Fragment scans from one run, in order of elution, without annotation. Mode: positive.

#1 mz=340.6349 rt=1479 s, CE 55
30-100% | 63.0044; 85.8798; 181.2133; 186.7852

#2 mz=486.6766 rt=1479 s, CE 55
30-100% | 80.0307; 149.9516; 160.0195; 284.1793; 303.3425

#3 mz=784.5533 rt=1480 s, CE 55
30-100% | 185.1759; 197.2142; 252.2824; 430.1715; 582.6099

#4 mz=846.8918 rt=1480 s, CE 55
30-100% | 189.0789; 199.0562; 272.7369; 349.7991; 430.0460; 457.2095; 586.0266

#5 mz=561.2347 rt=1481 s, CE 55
30-100% | 55.7580; 93.0960; 112.6311; 120.3269; 123.0630; 141.4024; 221.8349

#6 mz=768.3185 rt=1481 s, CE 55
30-100% | 119.1022; 175.1911; 181.0051; 298.1852; 386.1231

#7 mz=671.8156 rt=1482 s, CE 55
30-100% | 51.0269; 60.2478; 71.8742; 108.8983; 132.5236; 151.1360; 357.5063

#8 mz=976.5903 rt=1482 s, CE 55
30-100% | 72.9233; 346.9160; 398.6639; 403.4877; 471.3317; 721.7014

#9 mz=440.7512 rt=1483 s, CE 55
30-100% | 86.9713; 149.1055; 167.8704; 215.0405

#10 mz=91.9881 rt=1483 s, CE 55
30-100% | 51.0786; 55.0635; 56.9844; 56.9924; 60.9365; 61.0001; 62.9114; 63.0159; 75.8895; 85.0144

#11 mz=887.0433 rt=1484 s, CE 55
30-100% | 69.4673; 69.7979; 70.6679; 71.0923; 89.2111; 803.2891

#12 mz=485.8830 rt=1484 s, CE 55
30-100% | 53.4382; 80.3005; 165.7280; 181.3794; 189.5084; 202.7203; 212.6937

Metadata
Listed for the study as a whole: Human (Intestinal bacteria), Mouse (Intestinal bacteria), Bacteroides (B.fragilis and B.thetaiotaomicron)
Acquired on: Thermo Q-Exactive HF
Preparation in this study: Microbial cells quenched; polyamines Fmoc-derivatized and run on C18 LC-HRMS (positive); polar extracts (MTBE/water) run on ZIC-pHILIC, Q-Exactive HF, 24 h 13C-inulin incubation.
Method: Fmoc-derivatization-LC-HRMS
Treatment: 13C-labelled inulin tracer
Time: 24 h
Material: culture medium supernatant
Data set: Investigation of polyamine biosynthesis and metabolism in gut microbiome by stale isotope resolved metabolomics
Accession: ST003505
